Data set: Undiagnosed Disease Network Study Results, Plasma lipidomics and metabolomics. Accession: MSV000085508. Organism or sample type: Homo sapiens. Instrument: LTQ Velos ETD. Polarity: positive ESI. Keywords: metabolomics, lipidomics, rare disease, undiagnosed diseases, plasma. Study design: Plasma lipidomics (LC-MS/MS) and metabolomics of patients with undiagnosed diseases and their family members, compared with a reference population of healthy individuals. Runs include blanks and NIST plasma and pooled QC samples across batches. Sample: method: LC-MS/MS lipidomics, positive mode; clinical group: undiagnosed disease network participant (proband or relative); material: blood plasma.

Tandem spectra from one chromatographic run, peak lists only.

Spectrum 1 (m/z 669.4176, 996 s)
**Strong** 611.3708
**Medium** 367.4549 574.6769 651.4687
**Weak** 585.2794 587.4634 595.5435 609.4370 624.5484

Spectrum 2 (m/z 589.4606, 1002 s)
**Strong** 531.4026
**Medium** 507.0817 571.4659
**Weak** 505.0374 529.3931 561.4672 570.5308

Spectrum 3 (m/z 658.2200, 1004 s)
**Strong** 237.0795
**Medium** 238.0798 239.0760
**Weak** 163.0605 311.0984 313.0957

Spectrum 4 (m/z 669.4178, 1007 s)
**Strong** 124.9373 173.9522 177.9930 260.7827 309.1190 318.7061 349.1870 396.8436 483.3944 499.2387 538.4425 566.4854 591.2133 648.3629

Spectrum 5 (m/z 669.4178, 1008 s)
**Strong** 611.4025 651.5492
**Medium** 283.2914 287.1782 311.3120 341.2418 393.3473 417.2458 421.3324 538.4457 557.4357 578.4043 581.3998 584.6497 587.2298 609.4763 610.5504 652.3979
**Weak** 255.0005 293.1762 385.0240 593.5074

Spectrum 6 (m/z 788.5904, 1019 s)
**Strong** 730.5756
**Medium** 184.0184 608.6598 647.5626 729.5057
**Weak** 262.2603 728.3978 756.7103 770.5850 771.7145

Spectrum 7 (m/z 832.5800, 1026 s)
**Strong** 184.0149 750.5253
**Medium** 185.0090 186.1230 470.2816 773.5526
**Weak** 355.0846 712.6926 774.5710 814.6785

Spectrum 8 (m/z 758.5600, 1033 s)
**Strong** 184.0684
**Medium** 185.0679 186.0688

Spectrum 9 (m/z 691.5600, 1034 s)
**Strong** 184.0842
**Medium** 185.0366 186.0480 673.6053

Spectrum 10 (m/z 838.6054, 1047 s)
**Strong** 780.6588
**Medium** 653.6686 778.6268
**Weak** 779.7468 806.5654

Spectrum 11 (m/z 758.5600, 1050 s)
**Strong** 184.0340
**Medium** 185.0314 186.0556

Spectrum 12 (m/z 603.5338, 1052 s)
**Strong** 319.2244 603.5256
**Medium** 245.2183 263.2666 267.2946 529.5057
**Weak** 133.0522 135.0700 137.1062 149.1519 150.9595 161.1468 163.1907 175.1454 177.1511 179.2044 189.1382 249.2615 301.2677 341.3328 547.5939 585.6842

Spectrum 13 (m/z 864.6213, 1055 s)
**Strong** 146.9818 596.4739 720.4646
**Medium** 184.0724 574.4937 595.4672 621.4822 779.5427
**Weak** 147.9836 209.8059 274.0797 286.2978 343.8649 409.8425 471.9873 497.4463 573.5009 616.5240 648.1383 745.4678 822.6837 843.3024

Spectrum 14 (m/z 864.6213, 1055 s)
**Strong** 779.5767
**Medium** 804.6074 806.5941
**Weak** 832.7860

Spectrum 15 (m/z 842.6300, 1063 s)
**Strong** 784.6041 804.5814
**Medium** 783.8250 805.6230
**Weak** 771.4700

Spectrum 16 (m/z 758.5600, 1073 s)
**Strong** 184.0733
**Medium** 185.0771 186.0777

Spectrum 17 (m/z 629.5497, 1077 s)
**Strong** 345.2673 629.5583
**Medium** 163.0716 267.2079 271.2031 289.2065 327.2258 341.2701 555.5275
**Weak** 145.1011 159.0177 161.0648 173.0932 175.0906 177.1515 187.1143 189.1045 201.0963 203.1495 215.1684 249.2646 573.5255

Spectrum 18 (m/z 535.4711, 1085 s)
**Strong** 209.1101 535.4682
**Medium** 135.0585 191.1471 253.1941
**Weak** 121.0601 123.1149 137.0448 139.0369 149.1379 151.0784 153.1246 235.1672 265.2343 461.4647

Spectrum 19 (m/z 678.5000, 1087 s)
**Strong** 537.4781
**Medium** 535.4715 536.4742
**Weak** 109.1009 209.1901 210.1935

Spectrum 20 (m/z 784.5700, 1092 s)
**Strong** 183.9814
**Medium** 184.9817
**Weak** 186.0863

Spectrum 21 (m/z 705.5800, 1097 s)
**Strong** 184.0732
**Medium** 185.0769 186.0776

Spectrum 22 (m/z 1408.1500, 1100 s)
**Strong** 703.6012 704.5901 886.7744 887.6603
**Medium** 705.5798 888.6125
**Weak** 718.5924 886.0903

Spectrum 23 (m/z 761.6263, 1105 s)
**Strong** 184.0904 743.6217
**Medium** 519.5063 523.2040 524.4424 621.7214 632.8865 703.7161
**Weak** 391.2060 478.3932 483.2809 522.5325 593.1772 600.8741 638.6235 704.3199 726.4429 729.6430

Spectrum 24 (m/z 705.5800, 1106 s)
**Strong** 184.0733
**Medium** 185.0769 186.0778

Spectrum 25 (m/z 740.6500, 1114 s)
**Strong** 184.0267
**Medium** 185.0243 186.0207 710.8174 722.6566

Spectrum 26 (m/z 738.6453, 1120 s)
**Strong** 184.0752
**Medium** 185.0695 721.7065

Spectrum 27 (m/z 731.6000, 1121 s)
**Strong** 184.0733
**Medium** 185.0771 186.0778

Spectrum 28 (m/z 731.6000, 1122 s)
**Strong** 184.0615
**Medium** 185.0777 186.0538 682.2763 713.6977

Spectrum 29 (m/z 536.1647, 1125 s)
**Strong** 149.0449 281.0511 299.0616 415.0366
**Medium** 147.0657 167.0555 221.0845 223.0638 326.9658 341.0179 344.9763 359.0285
**Weak** 225.0429 239.0949

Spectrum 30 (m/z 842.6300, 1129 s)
**Strong** 784.6357
**Medium** 783.7757 804.5483
**Weak** 657.8463 782.9279 805.6525

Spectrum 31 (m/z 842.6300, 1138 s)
**Strong** 783.5109 784.5708
**Medium** 657.5182 659.5369
**Weak** 184.1094 782.4998 804.6768 805.4893 810.6788

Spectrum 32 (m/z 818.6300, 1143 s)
**Strong** 760.6387
**Medium** 759.5924 780.6191

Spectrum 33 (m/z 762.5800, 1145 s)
**Strong** 184.0733
**Medium** 185.0770 186.0777 187.0812
**Weak** 124.9997

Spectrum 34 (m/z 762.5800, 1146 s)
**Strong** 184.0240 185.0511 186.0341
**Medium** 187.0311

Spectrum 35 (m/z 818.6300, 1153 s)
**Strong** 184.0280 760.6008
**Medium** 759.7061 780.6389

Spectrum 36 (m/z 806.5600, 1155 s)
**Strong** 146.9818 623.5009 747.4939
**Medium** 184.0733 601.5190 806.5678

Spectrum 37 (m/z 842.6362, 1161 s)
**Strong** 784.6039
**Medium** 659.6683 783.5056

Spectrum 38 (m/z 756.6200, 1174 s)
**Strong** 184.0733
**Medium** 185.0770 186.0777
**Weak** 756.6235

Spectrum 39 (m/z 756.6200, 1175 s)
**Strong** 184.0956
**Medium** 185.0685 186.0891

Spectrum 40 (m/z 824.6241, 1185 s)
**Strong** 544.2807 766.6371 792.6237
**Medium** 183.9710 570.3669 765.4130

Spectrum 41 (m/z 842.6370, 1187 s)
**Strong** 783.5148 784.5985
**Medium** 184.0609
**Weak** 550.4286 657.7391 810.6362

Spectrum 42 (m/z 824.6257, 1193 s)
**Strong** 184.0850 544.2939 765.5470 766.6258
**Medium** 185.0726 186.0400 792.7129
**Weak** 526.4344 570.3381 641.4709 737.6125 764.5755

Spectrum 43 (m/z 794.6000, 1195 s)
**Strong** 184.0145
**Medium** 185.0031 735.4913
**Weak** 527.3239

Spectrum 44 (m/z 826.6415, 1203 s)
**Strong** 768.6306
**Medium** 184.1695 767.6312 808.7636
**Weak** 509.4263 545.3405 546.3771 585.7310 629.6445 635.7211 664.8295 676.9939 694.2709 728.7187 766.6273 784.5665 794.6292

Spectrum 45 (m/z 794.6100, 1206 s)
**Strong** 184.0231 735.4883
**Medium** 611.4969
**Weak** 734.6526

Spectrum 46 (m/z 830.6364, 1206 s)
**Strong** 771.5633 772.6025
**Medium** 504.3421 647.5068 770.6534
**Weak** 184.1089 790.7396 794.6871

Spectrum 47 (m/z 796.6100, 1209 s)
**Strong** 184.0355
**Medium** 184.9945 736.5254
**Weak** 737.5007

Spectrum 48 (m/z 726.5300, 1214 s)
**Strong** 364.2309 365.1980
**Medium** 361.2359 362.2402 363.2698 366.1870 708.5063
**Weak** 390.1937 707.4934

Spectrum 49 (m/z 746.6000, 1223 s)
**Strong** 184.0273
**Medium** 185.0208 703.4636
**Weak** 186.0034 605.5828

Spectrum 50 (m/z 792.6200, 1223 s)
**Strong** 734.6021
**Medium** 184.0453 733.5780
**Weak** 651.5656

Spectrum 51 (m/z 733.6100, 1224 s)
**Strong** 184.0732
**Medium** 185.0770 186.0777

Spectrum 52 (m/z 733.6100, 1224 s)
**Strong** 184.0472
**Medium** 185.0270 186.0407 715.6135

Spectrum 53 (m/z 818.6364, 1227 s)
**Strong** 760.6583
**Medium** 183.9926 759.7673

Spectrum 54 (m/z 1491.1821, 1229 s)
**Strong** 760.6373 943.6892
**Medium** 731.6743
**Weak** 774.6852

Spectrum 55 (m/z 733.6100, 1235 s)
**Strong** 184.0731
**Medium** 185.0767 186.0772

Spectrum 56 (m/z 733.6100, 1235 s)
**Strong** 184.0264
**Medium** 185.0124 186.0213 715.6133

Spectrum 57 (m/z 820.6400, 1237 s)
**Strong** 183.9969 761.4615
**Medium** 637.4669 762.6678 782.6189

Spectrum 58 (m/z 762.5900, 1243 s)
**Strong** 184.0646
**Medium** 185.0603 186.0753 378.2738
**Weak** 385.2372

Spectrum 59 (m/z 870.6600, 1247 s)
**Strong** 812.6664
**Medium** 811.6418 832.6309
**Weak** 833.7386 852.6709

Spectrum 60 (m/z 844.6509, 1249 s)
**Strong** 786.6384
**Medium** 184.0751 659.6641 814.5833
**Weak** 506.4601 526.4634 701.6037 721.0246 785.4984

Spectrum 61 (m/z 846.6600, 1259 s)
**Strong** 788.6648
**Medium** 184.0938 787.7630 808.6146
**Weak** 809.6544

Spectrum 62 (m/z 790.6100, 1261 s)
**Strong** 184.0732
**Medium** 185.0769 186.0777
**Weak** 187.0811

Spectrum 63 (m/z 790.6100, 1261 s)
**Strong** 184.0478
**Medium** 185.0745 186.0653
**Weak** 187.0396
